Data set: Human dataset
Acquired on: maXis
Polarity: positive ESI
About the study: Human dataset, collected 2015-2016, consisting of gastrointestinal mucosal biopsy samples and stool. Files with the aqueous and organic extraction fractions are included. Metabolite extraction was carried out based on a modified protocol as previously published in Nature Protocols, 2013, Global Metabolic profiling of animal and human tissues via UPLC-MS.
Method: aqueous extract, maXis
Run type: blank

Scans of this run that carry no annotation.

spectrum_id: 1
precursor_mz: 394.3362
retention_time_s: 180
m/z (Th)     height
106.062      0.02
134.092      0.19
174.986      0.03
176.979      0.03
199.017      0.02
201.127      0.02
322.242      0.03
323.252      0.03
324.256      0.03
394.337      1.00

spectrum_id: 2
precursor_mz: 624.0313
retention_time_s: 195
m/z (Th)     height
477.988      0.06
540.006      0.15
558.015      0.06
622.030      1.00

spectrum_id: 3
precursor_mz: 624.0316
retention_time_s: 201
m/z (Th)     height
393.968      0.04
477.989      0.06
540.006      0.14
558.014      0.04
622.029      1.00

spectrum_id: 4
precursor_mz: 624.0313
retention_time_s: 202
m/z (Th)     height
477.989      0.06
540.005      0.15
558.016      0.06
622.029      1.00

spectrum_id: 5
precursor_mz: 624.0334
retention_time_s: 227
m/z (Th)     height
393.970      0.04
477.988      0.06
540.005      0.14
558.016      0.05
622.029      1.00

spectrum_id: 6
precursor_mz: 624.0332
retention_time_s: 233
m/z (Th)     height
477.987      0.05
540.004      0.13
558.014      0.05
622.029      1.00

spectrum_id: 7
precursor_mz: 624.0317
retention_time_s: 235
m/z (Th)     height
477.989      0.06
540.006      0.14
558.016      0.04
622.029      1.00

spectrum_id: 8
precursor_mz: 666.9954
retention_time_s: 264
m/z (Th)     height
540.005      0.10
558.016      0.04
622.026      1.00
622.116      0.05
623.030      0.22
624.031      0.05

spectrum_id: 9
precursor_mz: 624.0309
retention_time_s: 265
m/z (Th)     height
477.988      0.04
540.005      0.13
558.013      0.05
622.028      1.00

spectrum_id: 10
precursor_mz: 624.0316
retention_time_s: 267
m/z (Th)     height
477.988      0.04
540.004      0.12
558.015      0.04
622.029      1.00

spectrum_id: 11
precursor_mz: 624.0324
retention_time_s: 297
m/z (Th)     height
477.988      0.05
540.005      0.13
622.029      1.00

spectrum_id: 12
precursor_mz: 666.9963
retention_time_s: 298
m/z (Th)     height
540.002      0.15
622.028      1.00
623.029      0.26
624.027      0.06

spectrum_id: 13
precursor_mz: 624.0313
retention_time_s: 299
m/z (Th)     height
477.987      0.05
540.004      0.13
558.013      0.04
622.028      1.00

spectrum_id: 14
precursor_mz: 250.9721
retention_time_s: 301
m/z (Th)     height
91.052       0.08
113.963      0.11
115.958      1.00
133.970      0.23
149.906      0.10
149.986      0.09
157.977      0.09
163.006      0.11
179.904      0.09
190.869      0.09

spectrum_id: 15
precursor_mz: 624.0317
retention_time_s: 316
m/z (Th)     height
477.988      0.05
540.005      0.12
558.015      0.04
622.029      1.00

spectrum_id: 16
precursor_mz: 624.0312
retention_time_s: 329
m/z (Th)     height
477.988      0.05
540.005      0.13
558.015      0.04
622.029      1.00

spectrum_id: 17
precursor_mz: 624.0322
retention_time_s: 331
m/z (Th)     height
477.989      0.04
540.004      0.11
558.014      0.04
622.029      1.00

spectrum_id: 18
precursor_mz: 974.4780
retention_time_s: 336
m/z (Th)     height
120.079      0.43
129.101      0.67
130.062      0.34
159.091      1.00
167.080      0.21
199.069      0.22
373.146      0.19
535.726      0.19
615.282      0.19
820.425      0.19

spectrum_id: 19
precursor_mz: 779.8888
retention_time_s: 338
m/z (Th)     height
102.053      0.20
120.080      0.38
129.101      1.00
130.062      0.31
136.073      0.35
159.090      0.78
173.127      0.18
185.090      0.18
201.125      0.19
316.125      0.18

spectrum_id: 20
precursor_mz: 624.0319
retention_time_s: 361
m/z (Th)     height
393.970      0.04
477.988      0.06
540.005      0.14
558.015      0.04
622.029      1.00

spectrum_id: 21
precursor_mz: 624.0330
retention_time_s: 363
m/z (Th)     height
477.988      0.05
540.005      0.12
558.015      0.04
622.029      1.00

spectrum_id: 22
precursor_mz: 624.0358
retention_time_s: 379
m/z (Th)     height
393.969      0.04
477.989      0.05
540.006      0.13
558.015      0.05
622.029      1.00

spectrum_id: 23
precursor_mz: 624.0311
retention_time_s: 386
m/z (Th)     height
393.970      0.05
475.993      0.04
477.988      0.06
540.005      0.15
558.017      0.05
622.029      1.00

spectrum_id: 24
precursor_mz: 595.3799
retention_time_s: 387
m/z (Th)     height
156.077      0.11
227.055      0.11
300.943      0.12
303.185      0.11
304.908      0.12
308.976      0.12
406.009      0.11
523.342      0.13
572.283      0.11
595.382      1.00

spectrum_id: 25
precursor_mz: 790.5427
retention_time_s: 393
m/z (Th)     height
95.081       0.11
107.965      0.10
137.130      0.09
170.040      0.11
321.228      0.10
341.297      0.14
352.268      0.15
373.225      0.10
605.537      1.00
606.544      0.42

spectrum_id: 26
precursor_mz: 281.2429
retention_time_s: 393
m/z (Th)     height
82.958       0.12
110.105      0.12
121.024      0.17
134.094      0.20
149.020      1.00
150.023      0.20
166.130      0.12
210.891      0.12
215.885      0.15
218.872      0.13

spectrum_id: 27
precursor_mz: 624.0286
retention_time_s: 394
m/z (Th)     height
393.968      0.05
477.986      0.05
540.003      0.15
558.013      0.05
622.026      1.00

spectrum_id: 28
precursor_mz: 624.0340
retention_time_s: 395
m/z (Th)     height
477.989      0.05
540.005      0.12
558.015      0.05
622.029      1.00

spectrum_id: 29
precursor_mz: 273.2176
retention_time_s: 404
m/z (Th)     height
97.064       0.19
105.067      0.23
145.100      0.22
149.095      0.26
159.115      0.41
161.127      0.19
201.161      0.42
202.162      0.19
258.194      0.37
273.218      1.00

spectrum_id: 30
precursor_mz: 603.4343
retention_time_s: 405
m/z (Th)     height
160.031      0.07
177.134      0.09
253.118      0.08
325.268      0.08
335.115      0.08
350.712      0.08
451.042      0.08
478.799      0.07
561.834      0.08
603.434      1.00

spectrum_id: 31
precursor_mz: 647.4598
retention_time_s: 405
m/z (Th)     height
209.186      0.13
215.017      0.12
264.262      0.12
324.264      0.12
331.181      0.16
353.196      0.12
369.782      0.13
416.184      0.14
578.279      0.11
647.460      1.00

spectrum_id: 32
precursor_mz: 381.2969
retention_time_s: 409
m/z (Th)     height
123.121      0.54
153.161      0.53
201.132      0.82
214.257      1.00
257.055      0.53
303.309      0.53
317.167      0.52
343.230      0.51
370.985      0.56
381.297      0.70

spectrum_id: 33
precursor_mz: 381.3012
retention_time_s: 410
m/z (Th)     height
95.009       0.57
123.120      0.46
163.148      0.47
172.088      0.49
214.253      1.00
254.254      0.48
270.163      0.58
280.107      0.44
282.958      0.50
341.146      0.52

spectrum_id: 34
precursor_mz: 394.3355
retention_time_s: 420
m/z (Th)     height
106.065      0.04
125.986      0.02
134.091      0.19
156.975      0.02
176.982      0.02
322.246      0.05
323.251      0.04
324.249      0.06
349.229      0.03
394.336      1.00

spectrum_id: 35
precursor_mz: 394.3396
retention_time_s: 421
m/z (Th)     height
116.982      0.02
134.093      0.16
135.098      0.03
148.988      0.02
158.993      0.02
170.991      0.03
322.245      0.04
323.254      0.02
324.253      0.02
394.340      1.00

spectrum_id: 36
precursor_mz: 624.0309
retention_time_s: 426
m/z (Th)     height
477.987      0.06
540.005      0.16
541.007      0.04
558.016      0.09
622.029      1.00

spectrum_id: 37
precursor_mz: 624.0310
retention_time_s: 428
m/z (Th)     height
393.969      0.05
475.995      0.04
477.987      0.06
540.005      0.16
558.013      0.05
622.028      1.00

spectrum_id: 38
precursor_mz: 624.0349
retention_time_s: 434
m/z (Th)     height
475.993      0.05
477.987      0.05
540.006      0.14
558.013      0.05
622.029      1.00

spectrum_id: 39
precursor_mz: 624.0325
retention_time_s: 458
m/z (Th)     height
477.988      0.06
540.005      0.14
558.015      0.05
622.029      1.00

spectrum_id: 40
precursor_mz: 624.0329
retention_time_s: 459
m/z (Th)     height
393.972      0.04
477.988      0.06
540.006      0.15
558.016      0.05
622.029      1.00

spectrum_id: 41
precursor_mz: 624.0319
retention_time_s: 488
m/z (Th)     height
477.987      0.05
540.005      0.12
558.014      0.04
622.029      1.00

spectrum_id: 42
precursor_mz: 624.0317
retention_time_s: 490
m/z (Th)     height
477.989      0.05
540.005      0.12
622.029      1.00

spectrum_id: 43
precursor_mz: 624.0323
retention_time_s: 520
m/z (Th)     height
477.988      0.05
540.004      0.13
558.014      0.04
622.029      1.00

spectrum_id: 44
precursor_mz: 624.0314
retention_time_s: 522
m/z (Th)     height
477.987      0.05
540.004      0.12
558.014      0.04
622.028      1.00

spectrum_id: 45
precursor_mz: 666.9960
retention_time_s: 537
m/z (Th)     height
475.989      0.05
540.004      0.12
622.025      1.00
623.029      0.14
624.034      0.04

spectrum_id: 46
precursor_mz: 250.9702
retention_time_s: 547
m/z (Th)     height
113.961      0.25
115.958      1.00
131.971      0.11
133.970      0.34
156.094      0.13
157.875      0.13
167.919      0.11
182.910      0.11
198.026      0.13
202.889      0.10

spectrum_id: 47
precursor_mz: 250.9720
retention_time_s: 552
m/z (Th)     height
114.960      0.10
115.958      1.00
131.971      0.10
133.969      0.23
151.980      0.15
154.984      0.08
194.966      0.08
203.934      0.09
204.938      0.09
226.950      0.09

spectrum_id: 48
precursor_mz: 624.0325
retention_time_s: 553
m/z (Th)     height
477.987      0.04
540.004      0.11
622.029      1.00

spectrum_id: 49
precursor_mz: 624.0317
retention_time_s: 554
m/z (Th)     height
477.987      0.05
540.004      0.13
622.029      1.00

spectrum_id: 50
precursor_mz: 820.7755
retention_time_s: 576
m/z (Th)     height
120.080      0.53
129.101      0.71
130.063      0.31
132.079      0.23
136.074      0.37
157.097      0.18
159.091      1.00
160.092      0.25
185.161      0.21
216.102      0.20

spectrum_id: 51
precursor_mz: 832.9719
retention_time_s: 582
m/z (Th)     height
120.080      1.00
129.101      0.96
136.074      0.26
187.068      0.27
201.122      0.33
242.147      0.28
258.142      0.29
630.415      0.27
716.438      0.31
824.011      0.26

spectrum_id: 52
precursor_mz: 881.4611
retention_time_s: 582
m/z (Th)     height
120.079      1.00
129.100      0.66
157.097      0.23
187.142      0.35
205.097      0.23
228.134      0.23
242.150      0.19
243.132      0.19
716.443      0.20
840.378      0.27

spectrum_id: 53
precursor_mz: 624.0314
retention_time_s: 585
m/z (Th)     height
477.988      0.05
540.005      0.12
622.029      1.00

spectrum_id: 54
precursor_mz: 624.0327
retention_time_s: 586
m/z (Th)     height
477.988      0.05
540.005      0.12
622.029      1.00

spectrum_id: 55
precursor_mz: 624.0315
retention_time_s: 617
m/z (Th)     height
475.993      0.04
477.989      0.06
540.005      0.15
558.014      0.04
622.029      1.00

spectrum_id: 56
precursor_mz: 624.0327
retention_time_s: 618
m/z (Th)     height
477.987      0.05
540.005      0.11
558.014      0.04
622.029      1.00

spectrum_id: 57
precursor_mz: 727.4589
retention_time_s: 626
m/z (Th)     height
226.160      0.09
247.204      0.11
263.836      0.09
269.069      0.12
345.764      0.09
361.198      0.09
448.766      0.09
551.673      0.09
620.591      0.10
727.460      1.00

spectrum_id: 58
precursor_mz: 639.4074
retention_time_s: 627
m/z (Th)     height
129.049      0.08
194.953      0.09
247.836      0.08
301.135      0.11
335.146      0.08
343.654      0.09
343.838      0.08
351.111      0.08
402.791      0.08
639.403      1.00

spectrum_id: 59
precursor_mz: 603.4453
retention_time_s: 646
m/z (Th)     height
171.012      0.10
237.919      0.10
255.258      0.10
293.203      0.10
294.866      0.11
324.274      0.12
325.274      0.10
349.276      0.09
484.169      0.10
603.447      1.00

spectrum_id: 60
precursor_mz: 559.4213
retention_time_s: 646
m/z (Th)     height
95.087       0.09
242.877      0.09
269.149      0.08
279.125      0.09
286.260      0.08
301.213      0.08
353.023      0.08
414.928      0.08
518.302      0.09
559.420      1.00

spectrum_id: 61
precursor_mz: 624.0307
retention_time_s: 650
m/z (Th)     height
477.988      0.06
540.004      0.13
558.013      0.05
622.028      1.00

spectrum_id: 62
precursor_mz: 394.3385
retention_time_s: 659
m/z (Th)     height
134.095      0.34
135.095      0.05
136.982      0.05
173.007      0.04
175.108      0.04
254.954      0.04
308.108      0.04
322.246      0.05
323.253      0.05
394.340      1.00

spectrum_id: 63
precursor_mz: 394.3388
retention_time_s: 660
m/z (Th)     height
134.094      0.17
135.097      0.03
173.012      0.02
182.060      0.02
185.000      0.02
198.999      0.02
322.245      0.06
323.255      0.04
323.885      0.03
394.340      1.00

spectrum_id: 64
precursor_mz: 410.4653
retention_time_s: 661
m/z (Th)     height
136.079      0.08
151.143      0.09
184.069      0.07
214.247      0.07
243.278      0.13
293.854      0.07
301.136      0.08
306.955      0.08
366.376      0.08
410.464      1.00

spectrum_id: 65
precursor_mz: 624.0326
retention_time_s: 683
m/z (Th)     height
393.971      0.04
477.989      0.06
540.004      0.15
558.015      0.06
622.028      1.00

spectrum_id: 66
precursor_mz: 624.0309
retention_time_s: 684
m/z (Th)     height
477.989      0.05
540.006      0.11
558.013      0.05
622.029      1.00

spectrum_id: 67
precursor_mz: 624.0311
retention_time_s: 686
m/z (Th)     height
393.969      0.05
475.993      0.04
477.987      0.07
540.005      0.16
558.015      0.06
622.029      1.00

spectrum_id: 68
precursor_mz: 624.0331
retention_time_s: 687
m/z (Th)     height
477.989      0.05
540.006      0.14
558.015      0.05
622.029      1.00

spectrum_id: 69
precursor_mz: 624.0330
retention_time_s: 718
m/z (Th)     height
477.988      0.05
540.005      0.14
558.015      0.04
622.028      1.00

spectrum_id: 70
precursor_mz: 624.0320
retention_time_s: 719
m/z (Th)     height
477.989      0.05
540.005      0.12
622.029      1.00

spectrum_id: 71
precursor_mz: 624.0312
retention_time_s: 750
m/z (Th)     height
477.988      0.05
540.005      0.13
558.015      0.04
622.029      1.00

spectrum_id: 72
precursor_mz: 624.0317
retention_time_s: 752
m/z (Th)     height
477.988      0.05
540.004      0.12
558.015      0.04
622.029      1.00

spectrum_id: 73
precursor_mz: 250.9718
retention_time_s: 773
m/z (Th)     height
99.984       0.09
113.962      0.13
115.958      1.00
116.959      0.10
133.968      0.21
156.987      0.10
166.038      0.09
169.914      0.10
179.922      0.11
220.032      0.09

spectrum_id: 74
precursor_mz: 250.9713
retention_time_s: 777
m/z (Th)     height
113.961      0.17
115.959      1.00
125.953      0.07
133.969      0.37
136.901      0.07
168.129      0.07
185.931      0.09
190.936      0.09
194.035      0.07
211.050      0.07

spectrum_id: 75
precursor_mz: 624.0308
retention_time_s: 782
m/z (Th)     height
477.987      0.05
540.005      0.13
558.015      0.04
622.029      1.00

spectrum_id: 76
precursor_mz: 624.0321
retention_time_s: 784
m/z (Th)     height
477.988      0.05
540.004      0.11
558.015      0.04
622.029      1.00

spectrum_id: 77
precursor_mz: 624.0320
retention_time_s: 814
m/z (Th)     height
477.988      0.05
540.004      0.12
622.029      1.00

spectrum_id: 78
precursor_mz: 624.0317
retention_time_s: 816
m/z (Th)     height
477.988      0.05
540.005      0.13
558.014      0.05
622.029      1.00

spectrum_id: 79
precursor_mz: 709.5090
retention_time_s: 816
m/z (Th)     height
120.080      0.47
129.102      0.78
130.063      0.81
130.106      0.24
132.078      0.39
136.074      0.40
159.090      1.00
173.130      0.34
175.087      0.27
193.095      0.25

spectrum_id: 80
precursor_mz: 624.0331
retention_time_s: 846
m/z (Th)     height
477.988      0.05
540.005      0.13
558.015      0.05
622.029      1.00

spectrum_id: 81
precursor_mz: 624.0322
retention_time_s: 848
m/z (Th)     height
477.988      0.05
540.005      0.12
558.016      0.04
622.029      1.00

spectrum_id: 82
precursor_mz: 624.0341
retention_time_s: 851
m/z (Th)     height
477.988      0.05
540.005      0.14
622.029      1.00

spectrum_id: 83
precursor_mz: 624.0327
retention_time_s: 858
m/z (Th)     height
477.989      0.07
540.005      0.13
558.015      0.05
622.029      1.00

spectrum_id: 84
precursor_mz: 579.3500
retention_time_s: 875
m/z (Th)     height
189.007      0.07
190.897      0.07
213.042      0.07
301.136      0.09
307.276      0.07
332.300      0.08
333.094      0.07
361.179      0.09
518.905      0.07
579.348      1.00

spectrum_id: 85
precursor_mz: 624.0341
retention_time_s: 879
m/z (Th)     height
477.988      0.05
540.005      0.13
558.013      0.04
622.028      1.00

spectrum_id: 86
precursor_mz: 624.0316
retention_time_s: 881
m/z (Th)     height
475.992      0.04
477.989      0.05
540.005      0.13
558.017      0.04
622.029      1.00

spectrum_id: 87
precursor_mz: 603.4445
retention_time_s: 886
m/z (Th)     height
175.053      0.08
184.883      0.11
244.847      0.08
266.905      0.08
301.136      0.09
356.255      0.08
377.158      0.09
410.930      0.08
601.136      0.09
603.441      1.00

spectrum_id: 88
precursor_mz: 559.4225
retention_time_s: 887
m/z (Th)     height
125.038      0.10
172.991      0.10
215.054      0.09
319.267      0.10
330.856      0.08
355.270      0.11
461.105      0.09
510.173      0.10
519.405      0.09
559.423      1.00

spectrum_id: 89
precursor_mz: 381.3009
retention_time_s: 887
m/z (Th)     height
142.053      0.44
156.142      0.43
214.253      1.00
215.257      0.63
228.009      0.46
230.018      0.48
236.056      0.48
312.132      0.46
329.152      0.53
381.297      0.76

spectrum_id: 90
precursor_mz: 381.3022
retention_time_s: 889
m/z (Th)     height
97.103       0.39
214.254      1.00
227.203      0.38
240.004      0.33
242.292      0.43
264.205      0.39
277.092      0.40
295.159      0.33
339.255      0.59
341.209      0.32

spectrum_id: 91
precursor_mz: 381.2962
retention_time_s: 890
m/z (Th)     height
93.068       0.20
125.092      0.21
128.111      0.22
149.024      0.19
161.197      0.24
185.011      0.20
214.252      1.00
316.261      0.21
321.308      0.22
381.294      0.59

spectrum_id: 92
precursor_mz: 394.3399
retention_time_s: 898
m/z (Th)     height
123.047      0.08
134.094      0.23
155.005      0.08
170.993      0.14
171.032      0.09
178.120      0.09
255.251      0.09
329.234      0.08
349.230      0.08
394.339      1.00

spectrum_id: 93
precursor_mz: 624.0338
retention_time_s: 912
m/z (Th)     height
393.970      0.04
477.988      0.05
540.005      0.16
558.014      0.05
622.029      1.00

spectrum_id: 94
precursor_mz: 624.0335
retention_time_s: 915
m/z (Th)     height
475.992      0.04
477.990      0.06
540.006      0.16
622.029      1.00

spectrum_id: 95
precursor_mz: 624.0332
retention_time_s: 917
m/z (Th)     height
393.970      0.05
477.988      0.05
540.006      0.14
558.016      0.05
622.029      1.00

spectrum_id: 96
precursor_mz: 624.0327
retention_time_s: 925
m/z (Th)     height
393.968      0.05
477.988      0.05
540.006      0.14
558.018      0.06
622.029      1.00
624.035      0.04

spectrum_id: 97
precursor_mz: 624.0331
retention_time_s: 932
m/z (Th)     height
477.988      0.07
540.006      0.12
558.015      0.05
622.029      1.00

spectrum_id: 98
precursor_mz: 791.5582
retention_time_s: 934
m/z (Th)     height
168.034      0.27
168.071      0.12
228.114      0.13
267.263      0.22
296.166      0.12
518.163      0.14
565.518      0.13
605.545      1.00
606.554      0.26
787.000      0.12

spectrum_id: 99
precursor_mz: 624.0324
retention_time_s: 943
m/z (Th)     height
475.994      0.04
477.988      0.05
540.005      0.14
558.015      0.04
622.029      1.00

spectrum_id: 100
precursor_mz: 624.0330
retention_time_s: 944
m/z (Th)     height
393.969      0.05
475.993      0.05
477.989      0.06
540.005      0.13
558.016      0.06
622.030      1.00
